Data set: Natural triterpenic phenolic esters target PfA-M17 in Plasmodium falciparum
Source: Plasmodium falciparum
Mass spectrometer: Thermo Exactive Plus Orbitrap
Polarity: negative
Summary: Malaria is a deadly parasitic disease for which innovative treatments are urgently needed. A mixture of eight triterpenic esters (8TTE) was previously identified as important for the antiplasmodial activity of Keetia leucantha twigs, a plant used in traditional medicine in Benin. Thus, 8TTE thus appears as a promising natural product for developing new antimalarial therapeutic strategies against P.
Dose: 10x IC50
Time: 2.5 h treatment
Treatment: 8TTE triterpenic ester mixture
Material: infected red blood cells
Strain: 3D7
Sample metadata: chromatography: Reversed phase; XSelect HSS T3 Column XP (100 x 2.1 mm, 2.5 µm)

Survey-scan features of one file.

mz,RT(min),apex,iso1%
554.415,19.77,4.7e5,-
527.405,19.77,4.1e5,-
265.191,19.78,3.5e6,16
335.204,19.78,2.2e6,-
291.197,19.78,2.1e6,14
624.530,19.78,1.5e6,40
582.447,19.78,1.0e6,31
556.431,19.78,9.2e5,38
584.463,19.78,8.7e5,-
389.301,19.78,8.4e5,-
471.379,19.78,7.6e5,-
337.212,19.78,6.1e5,-
516.400,19.78,5.9e5,-
566.452,19.78,5.1e5,-
480.380,19.78,4.3e5,-
336.200,19.79,4.2e6,14
531.400,19.79,3.2e6,32
586.479,19.79,7.4e5,-
528.400,19.79,6.4e5,-
279.243,19.79,5.7e5,-
406.280,19.79,4.4e5,-
501.390,19.80,3.1e6,30
487.410,19.80,2.8e6,28
515.405,19.80,2.2e6,30
336.254,19.80,1.2e6,-
369.311,19.80,1.1e6,27
568.431,19.80,9.3e5,-
600.458,19.80,9.2e5,35
451.353,19.80,7.5e5,-
539.405,19.80,6.4e5,-
527.369,19.80,6.2e5,-
337.249,19.81,3.8e6,23
341.196,19.81,2.8e6,20
345.239,19.81,2.3e6,18
256.227,19.82,2.7e6,16
306.183,19.82,8.1e5,-
661.551,19.82,7.5e5,-
561.389,19.82,7.1e5,34
318.170,19.82,5.8e5,-
424.342,19.82,4.8e5,-
370.214,19.83,4.2e6,23
334.238,19.83,2.9e6,24
422.290,19.83,1.4e6,25
567.436,19.83,1.1e6,31
503.405,19.83,8.5e5,-
292.204,19.83,7.7e5,-
250.152,19.83,7.5e5,-
564.437,19.83,6.6e5,-
539.442,19.83,6.1e5,-
427.353,19.83,4.9e5,-
407.267,19.83,4.1e5,-
283.191,19.84,1.7e6,19
405.251,19.84,1.6e6,17
553.421,19.84,1.4e6,31
577.421,19.84,6.2e5,-
620.461,19.84,5.2e5,-
340.259,19.84,5.0e5,-
279.207,19.85,4.7e6,17
397.306,19.85,4.0e6,23
308.222,19.85,1.6e6,20
583.431,19.85,1.5e6,30
652.489,19.85,1.4e6,42
388.231,19.85,1.2e6,-
489.369,19.85,1.1e6,-
325.201,19.85,1.0e6,-
535.410,19.85,8.5e5,30
387.235,19.85,5.1e5,-
352.248,19.86,4.1e6,23
262.180,19.86,1.9e6,19
650.473,19.86,1.0e6,37
370.278,19.86,8.5e5,-
555.436,19.86,7.9e5,-
697.583,19.86,7.5e5,44
450.346,19.86,7.0e5,-
638.510,19.86,5.6e5,-
562.421,19.86,4.4e5,-
651.457,19.86,4.3e5,-
379.259,19.87,1.3e6,23
619.468,19.87,1.1e6,32
474.390,19.87,1.1e6,30
636.494,19.87,9.0e5,47
650.510,19.87,6.0e5,-
634.478,19.88,3.5e6,39
388.270,19.88,1.2e6,23
403.272,19.88,8.3e5,-
470.395,19.88,5.1e5,-
546.426,19.88,8.3e5,-
372.230,19.88,7.3e5,-
346.201,19.88,5.9e5,-
622.478,19.88,5.7e5,-
256.191,19.89,3.3e6,17
427.316,19.89,2.6e6,26
383.327,19.89,1.4e6,26
321.217,19.89,8.0e5,-
252.196,19.90,4.7e6,17
277.144,19.90,2.6e6,19
578.415,19.90,7.1e5,39
378.228,19.91,2.0e6,23
385.306,19.91,2.0e6,23
295.238,19.91,1.8e6,18
332.186,19.91,1.5e6,21
318.207,19.91,1.5e6,20
364.248,19.91,7.1e5,-
331.215,19.91,4.8e5,-
523.410,19.91,4.7e5,-
385.343,19.91,4.4e5,-
415.317,19.92,2.8e6,25
306.207,19.92,2.7e6,19
320.222,19.92,2.6e6,21
392.244,19.92,2.5e6,23
332.223,19.92,1.7e6,21
343.239,19.92,9.9e5,-
415.353,19.92,4.2e5,-
386.290,19.93,2.7e6,20
356.280,19.93,1.0e6,23
279.232,19.93,7.6e5,-
307.202,19.93,6.0e5,-
385.226,19.93,4.4e5,-
379.215,19.93,4.3e5,-
410.273,19.93,4.3e5,-
484.374,19.95,1.4e6,29
321.212,19.95,8.0e5,-
293.175,19.95,6.0e5,-
460.330,19.95,4.7e5,-
257.165,19.96,3.6e6,16
319.215,19.96,2.4e6,-
359.210,19.96,9.2e5,-
373.262,19.96,8.7e5,23
357.311,19.96,8.5e5,-
375.241,19.96,6.6e5,-
390.260,19.96,5.5e5,-
297.218,19.97,3.5e6,19
411.358,19.97,2.9e6,25
408.275,19.97,2.4e6,24
441.296,19.97,1.9e6,26
399.249,19.97,1.8e6,16
414.304,19.97,1.7e6,-
348.217,19.97,1.3e6,18
447.335,19.97,7.2e5,-
441.405,19.98,4.1e5,-
272.222,19.99,4.2e6,16
254.212,19.99,1.5e6,-
387.249,19.99,5.3e5,-
308.199,19.99,4.7e5,-
402.264,19.99,4.5e5,-
374.273,19.99,4.1e5,-
299.189,20.00,2.3e6,19
333.194,20.00,1.9e6,18
527.432,20.00,1.7e6,37
289.213,20.00,7.4e5,-
366.275,20.00,4.5e5,-
490.364,20.01,1.2e6,32
524.369,20.01,7.3e5,-
689.557,20.01,4.8e5,-
426.297,20.01,4.1e5,-
425.337,20.02,2.7e6,25
635.546,20.02,7.7e5,-
439.280,20.02,6.5e5,-
736.182,20.02,4.3e5,-
302.233,20.02,2.2e6,16
339.264,20.02,1.4e6,21
669.552,20.02,4.2e5,-
548.442,20.03,1.1e6,32
582.447,20.03,8.9e5,-
441.369,20.03,7.7e5,-
451.280,20.03,7.1e5,-
437.265,20.03,5.4e5,-
424.270,20.03,4.6e5,-
407.327,20.03,4.2e5,-
354.264,20.04,2.8e6,22
252.160,20.04,1.8e6,16
403.236,20.04,1.5e6,18
262.181,20.04,1.5e6,19
550.458,20.04,9.7e5,37
407.254,20.04,8.2e5,-
652.489,20.04,6.0e5,-
346.240,20.04,5.4e5,-
250.144,20.04,4.8e5,-
326.247,20.04,4.8e5,-
447.358,20.04,4.1e5,-
301.204,20.05,3.0e6,18
378.264,20.05,1.4e6,22
584.463,20.05,8.4e5,39
496.411,20.05,6.9e5,-
492.379,20.05,5.2e5,-
333.231,20.06,1.1e6,-
341.280,20.06,8.8e5,-
371.246,20.06,8.7e5,-
375.249,20.06,7.1e5,-
553.421,20.06,5.0e5,-
569.452,20.06,4.8e5,-
313.165,20.06,4.6e5,-
401.337,20.07,4.7e6,23
335.270,20.07,2.4e6,24
304.168,20.07,1.6e6,-
347.233,20.07,1.3e6,21
345.239,20.07,1.1e6,-
269.194,20.07,7.7e5,-
495.343,20.07,7.1e5,-
351.205,20.07,5.1e5,-
306.165,20.07,4.8e5,-
377.293,20.07,4.5e5,-
450.304,20.07,4.4e5,-
423.286,20.08,1.2e6,-
526.385,20.08,1.0e6,29
258.197,20.08,9.3e5,-
389.265,20.08,9.2e5,-
430.280,20.08,6.1e5,-
417.275,20.08,4.9e5,-
264.196,20.09,2.8e6,18
320.199,20.09,1.9e6,-
344.199,20.09,9.7e5,-
493.327,20.09,7.0e5,-
526.458,20.09,6.7e5,34
351.301,20.09,4.2e5,-
370.262,20.10,3.8e6,17
334.286,20.10,2.6e6,23
465.368,20.10,2.1e6,27
358.259,20.11,3.2e6,18
372.286,20.11,1.5e6,20
358.270,20.11,1.1e6,-
298.238,20.11,5.0e5,-
433.270,20.11,4.9e5,-
331.215,20.11,4.5e5,-
454.336,20.11,4.1e5,-
479.384,20.12,2.1e6,31
365.280,20.13,3.4e6,21
401.257,20.13,2.5e6,20
288.217,20.13,1.6e6,18
461.301,20.13,1.2e6,29
280.210,20.13,1.2e6,-
431.290,20.13,6.8e5,-
592.431,20.13,6.2e5,-
439.272,20.13,5.4e5,-
327.264,20.13,4.7e5,-
402.248,20.13,4.4e5,-
361.270,20.14,2.9e6,19
301.249,20.14,6.5e5,-
397.278,20.14,4.7e5,-
481.363,20.14,4.2e5,-
287.233,20.14,4.2e5,-
320.306,20.15,5.6e5,-
337.226,20.15,4.4e5,-
292.191,20.16,4.2e6,18
511.374,20.16,6.9e5,-
430.327,20.16,6.8e5,-
322.196,20.16,6.2e5,-
297.206,20.16,5.8e5,-
261.196,20.16,5.4e5,-
386.290,20.17,7.5e5,-
346.238,20.17,1.1e6,-
373.233,20.17,1.0e6,-
307.202,20.17,4.8e5,-
371.290,20.18,3.9e6,21
453.296,20.18,1.8e6,26
372.330,20.18,1.7e6,-
554.525,20.18,1.7e6,42
338.269,20.18,1.5e6,21
313.213,20.18,1.5e6,-
328.248,20.18,1.5e6,-
484.374,20.18,1.3e6,22
465.296,20.18,1.2e6,28
391.272,20.18,1.1e6,-
448.306,20.18,1.0e6,-
654.541,20.18,9.7e5,37
433.344,20.18,8.8e5,-
429.368,20.18,8.2e5,-
265.191,20.18,7.7e5,-
251.176,20.18,7.4e5,-
567.436,20.18,7.1e5,-
391.260,20.18,7.0e5,-
455.421,20.18,6.5e5,-
312.181,20.18,6.3e5,-
311.270,20.18,6.0e5,-
350.280,20.18,6.0e5,-
460.330,20.18,5.8e5,-
267.232,20.18,5.3e5,-
565.421,20.18,5.2e5,-
447.286,20.18,4.7e5,-
262.180,20.19,3.0e6,17
350.233,20.19,2.6e6,23
296.222,20.19,2.2e6,20
509.358,20.19,2.2e6,28
378.264,20.19,1.3e6,24
361.249,20.19,1.3e6,-
450.346,20.19,8.6e5,-
454.353,20.19,7.8e5,-
469.436,20.19,6.7e5,-
424.306,20.19,5.3e5,-
400.233,20.19,5.3e5,-
380.327,20.19,5.3e5,-
424.353,20.19,5.0e5,-
445.352,20.19,4.8e5,-
329.280,20.19,4.4e5,-
609.519,20.19,4.2e5,-
362.233,20.19,4.2e5,-
347.246,20.19,4.2e5,-
405.275,20.20,1.7e6,27
434.290,20.20,1.1e6,-
474.390,20.20,8.4e5,-
330.264,20.20,6.9e5,-
482.359,20.20,6.9e5,-
339.301,20.20,6.6e5,-
464.300,20.20,4.9e5,-
380.243,20.22,1.6e6,23
596.426,20.22,5.3e5,-
346.222,20.22,5.0e5,-
429.296,20.23,3.7e6,25
465.368,20.23,3.7e6,31
412.289,20.23,2.3e6,-
412.269,20.23,2.0e6,22
443.384,20.23,5.7e5,-
408.274,20.24,3.1e6,22
405.251,20.24,2.1e6,16
313.249,20.24,1.8e6,16
455.312,20.24,1.4e6,28
252.160,20.24,1.1e6,-
386.301,20.24,1.1e6,22
277.228,20.24,9.2e5,-
398.290,20.24,8.7e5,-
515.332,20.24,7.1e5,-
447.322,20.24,6.4e5,-
349.225,20.24,4.9e5,-
368.291,20.24,4.2e5,-
430.364,20.24,4.2e5,-
388.225,20.24,4.2e5,-
375.258,20.24,4.1e5,-
533.431,20.25,3.3e6,36
302.188,20.25,3.0e6,20
435.285,20.25,2.7e6,27
473.277,20.25,2.0e6,31
373.262,20.25,1.3e6,-
337.285,20.25,1.2e6,27
310.238,20.25,1.1e6,-
390.265,20.25,1.0e6,-
493.363,20.25,8.4e5,-
497.322,20.25,7.4e5,-
362.253,20.25,6.3e5,-
491.288,20.25,5.7e5,-
255.207,20.25,5.1e5,-
593.525,20.25,5.1e5,-
408.311,20.25,5.0e5,-
497.395,20.25,4.7e5,-
551.478,20.25,4.5e5,-
714.506,20.25,4.2e5,-
345.230,20.26,2.7e6,-
387.285,20.26,1.9e6,21
416.264,20.26,1.7e6,23
437.301,20.26,1.7e6,27
347.227,20.26,9.4e5,-
444.307,20.26,5.8e5,-
449.337,20.26,4.9e5,-
281.194,20.26,4.3e5,-
463.317,20.27,3.7e6,27
371.254,20.27,2.9e6,-
484.411,20.27,1.6e6,29
469.327,20.27,1.5e6,24
403.295,20.27,6.2e5,-
360.252,20.27,5.4e5,-
347.210,20.27,4.7e5,-
537.426,20.28,3.3e6,30
439.272,20.28,1.0e6,32
580.468,20.28,6.8e5,-
580.431,20.28,6.6e5,45
570.447,20.29,1.6e6,39
401.264,20.29,7.7e5,-
640.489,20.29,6.5e5,-
624.494,20.30,2.0e6,37
424.342,20.30,9.1e5,26
376.231,20.31,1.5e6,-
329.244,20.31,1.4e6,17
347.233,20.31,1.1e6,-
415.353,20.31,7.0e5,-
375.235,20.31,6.9e5,-
383.327,20.31,5.3e5,-
619.434,20.31,2.3e6,40
334.238,20.31,2.1e6,23
410.301,20.31,8.0e5,-
326.306,20.32,2.6e6,-
375.264,20.32,2.1e6,23
263.165,20.32,1.0e6,-
370.271,20.32,5.0e5,-
433.246,20.33,1.0e6,-
553.421,20.33,6.9e5,-
568.468,20.33,6.1e5,36
416.301,20.33,4.2e5,-
422.290,20.34,1.2e6,25
410.290,20.34,4.8e5,-
332.223,20.36,4.5e6,18
333.231,20.36,3.4e6,-
341.280,20.36,1.7e6,23
335.228,20.36,1.2e6,22
466.364,20.36,1.1e6,27
346.201,20.36,1.1e6,-
368.199,20.36,5.8e5,-
401.301,20.37,4.0e6,22
461.301,20.37,1.6e6,28
250.181,20.37,1.2e6,-
568.541,20.37,9.8e5,42
331.260,20.37,5.2e5,-
